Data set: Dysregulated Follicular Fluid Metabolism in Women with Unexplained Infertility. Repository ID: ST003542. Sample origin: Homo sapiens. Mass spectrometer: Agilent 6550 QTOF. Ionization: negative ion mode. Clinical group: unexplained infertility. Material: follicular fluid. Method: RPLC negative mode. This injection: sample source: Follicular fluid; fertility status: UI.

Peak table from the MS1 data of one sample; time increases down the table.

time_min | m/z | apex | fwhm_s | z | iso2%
20.78 | 202.831 | 2.5e2 | 9 | - | -
20.80 | 228.992 | 6.1e2 | 9 | - | -
20.82 | 176.918 | 5.3e2 | 11 | - | -
20.82 | 232.985 | 4.7e2 | 8 | - | -
20.83 | 262.784 | 6.9e2 | 8 | - | -
20.83 | 218.985 | 3.8e2 | 10 | - | -
20.83 | 184.951 | 3.7e2 | 16 | - | -
20.83 | 262.991 | 3.5e2 | 7 | - | -
20.85 | 258.763 | 5.2e2 | 17 | - | -
20.85 | 182.986 | 3.4e2 | 8 | - | -
20.85 | 377.085 | 3.0e2 | 9 | - | -
20.87 | 230.904 | 5.0e2 | 11 | - | -
20.87 | 222.843 | 4.3e2 | 13 | - | -
20.87 | 202.827 | 3.4e2 | 17 | - | -
20.87 | 200.920 | 3.3e2 | 23 | - | -
20.90 | 179.842 | 5.9e2 | 24 | - | -
20.90 | 175.836 | 5.3e2 | 14 | - | -
20.90 | 126.903 | 4.4e2 | 30 | - | -
20.90 | 268.984 | 4.1e2 | 19 | - | -
20.92 | 242.986 | 7.0e2 | 30 | - | -
20.92 | 125.872 | 4.4e2 | 8 | - | -
20.94 | 175.840 | 4.4e2 | 7 | - | -
20.94 | 286.911 | 4.1e2 | 11 | - | -
20.95 | 280.983 | 5.5e2 | 44 | - | -
20.97 | 262.780 | 5.1e2 | 6 | - | -
20.97 | 173.842 | 4.9e2 | 14 | - | -
20.97 | 230.858 | 3.7e2 | 8 | - | -
20.97 | 236.979 | 3.2e2 | 7 | - | -
20.99 | 208.903 | 7.1e2 | 5 | - | -
20.99 | 180.857 | 3.8e2 | 11 | - | -
20.99 | 297.821 | 3.1e2 | 13 | - | -
20.99 | 128.033 | 3.0e2 | 11 | - | -
21.00 | 254.769 | 3.3e2 | 19 | - | -
21.02 | 244.984 | 3.8e2 | 11 | - | -
21.02 | 292.903 | 3.8e2 | 12 | - | -
21.04 | 408.894 | 4.8e2 | 19 | - | -
21.04 | 190.993 | 4.3e2 | 14 | - | -
21.05 | 216.989 | 4.8e2 | 55 | - | -
21.05 | 121.029 | 4.2e2 | 7 | - | -
21.05 | 110.925 | 3.1e2 | 11 | - | -
